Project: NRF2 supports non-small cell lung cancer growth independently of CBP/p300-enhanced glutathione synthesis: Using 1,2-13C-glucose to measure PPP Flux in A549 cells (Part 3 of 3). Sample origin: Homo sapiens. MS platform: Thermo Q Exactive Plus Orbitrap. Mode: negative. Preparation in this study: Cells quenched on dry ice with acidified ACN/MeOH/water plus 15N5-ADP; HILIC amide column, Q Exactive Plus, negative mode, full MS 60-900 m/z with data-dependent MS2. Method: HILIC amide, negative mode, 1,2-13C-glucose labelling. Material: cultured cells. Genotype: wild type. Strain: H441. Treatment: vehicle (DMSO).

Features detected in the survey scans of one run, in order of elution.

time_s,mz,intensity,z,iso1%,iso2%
205,144.066,1.1e6,-,-,-
205,429.079,4.6e5,-,-,-
206,315.059,1.3e6,-,-,-
206,204.047,3.2e6,-,-,-
206,242.101,1.7e6,-,-,-
206,244.108,9.6e5,-,-,-
206,212.090,4.0e5,-,-,-
206,198.074,2.8e6,1,7,-
206,256.059,9.0e5,-,-,-
206,92.927,8.6e5,-,-,-
206,313.052,7.3e5,1,24,-
206,317.065,7.2e5,-,-,-
206,258.066,3.9e5,-,-,-
207,125.899,8.3e5,-,-,-
207,316.134,4.5e5,-,-,-
207,312.121,4.7e6,1,17,-
207,87.019,6.1e5,-,-,-
207,134.046,4.4e6,-,-,-
207,314.128,1.7e6,1,15,-
208,324.993,5.9e5,-,-,-
208,173.081,5.7e5,-,-,-
208,385.053,4.4e5,-,-,-
208,160.021,3.6e5,-,-,-
209,383.046,6.7e5,-,-,-
209,220.082,3.3e5,-,-,-
209,134.046,4.8e6,-,-,-
209,197.807,6.0e5,-,-,-
209,195.810,4.1e5,-,-,-
209,337.013,3.7e5,-,-,-
209,177.956,3.4e5,-,-,-
209,89.050,2.7e6,-,-,-
209,125.899,9.3e5,-,-,-
209,271.032,5.8e5,-,-,-
209,339.020,3.9e5,-,-,-
209,381.039,4.3e5,-,-,-
210,89.028,5.3e5,-,-,-
210,269.026,5.0e5,-,-,-
210,132.056,3.4e5,-,-,-
210,242.064,3.6e5,-,-,-
210,83.024,3.3e5,-,-,-
210,89.015,6.2e5,-,-,-
210,135.067,4.8e5,-,-,-
210,312.130,4.5e5,-,-,-
211,130.050,1.7e6,1,8,27
211,224.999,4.0e5,-,-,-
211,180.066,4.4e5,-,-,-
211,327.000,3.5e5,-,-,-
211,89.030,3.1e5,-,-,-
211,91.028,2.5e6,-,-,-
211,91.033,1.1e6,-,-,-
211,125.899,9.4e5,-,-,-
211,158.014,6.8e5,-,-,-
211,117.055,3.2e5,-,-,-
212,92.033,5.0e6,-,-,-
212,91.027,1.0e6,1,10,-
212,111.019,1.8e6,-,-,-
213,159.018,5.0e6,-,-,-
213,135.049,5.2e5,-,-,-
213,117.018,3.1e5,-,-,-
213,145.050,1.3e6,-,-,-
213,244.107,7.6e5,-,-,-
213,131.070,3.2e5,-,-,-
213,219.036,3.7e5,-,-,-
213,292.987,3.6e5,-,-,-
213,297.083,3.3e5,-,-,-
214,273.101,4.0e6,1,12,6
214,215.032,2.5e6,1,9,36
214,217.039,1.3e6,-,-,-
214,242.101,1.2e6,-,-,-
214,134.864,3.9e5,-,-,-
214,286.177,3.2e5,-,-,-
214,168.988,4.2e6,-,-,-
214,181.062,2.9e6,-,-,-
214,119.034,1.1e6,-,-,-
214,161.045,9.9e5,-,-,-
214,132.011,6.4e5,-,-,-
214,131.034,4.3e5,-,-,-
214,125.899,9.3e5,-,-,-
214,163.051,5.2e5,-,-,-
214,145.041,4.2e5,-,-,-
214,128.958,3.9e5,-,-,-
214,198.074,1.9e6,1,8,-
214,71.013,1.7e6,1,7,29
214,101.023,8.7e5,1,11,-
214,248.960,5.7e5,-,-,-
214,125.023,3.5e5,-,-,-
215,248.962,5.2e5,-,-,-
215,180.972,4.4e5,-,-,-
215,312.158,4.0e5,-,-,-
215,115.030,9.3e5,-,-,-
215,143.034,8.0e5,-,-,-
215,225.061,7.5e5,1,10,-
215,310.151,6.6e5,-,-,-
215,130.930,8.6e5,-,-,-
215,219.018,4.9e5,-,-,-
215,217.011,4.6e5,-,-,-
215,215.139,3.8e5,-,-,-
215,162.838,3.4e5,-,-,-
216,88.997,5.1e5,-,-,-
216,264.934,5.0e5,-,-,-
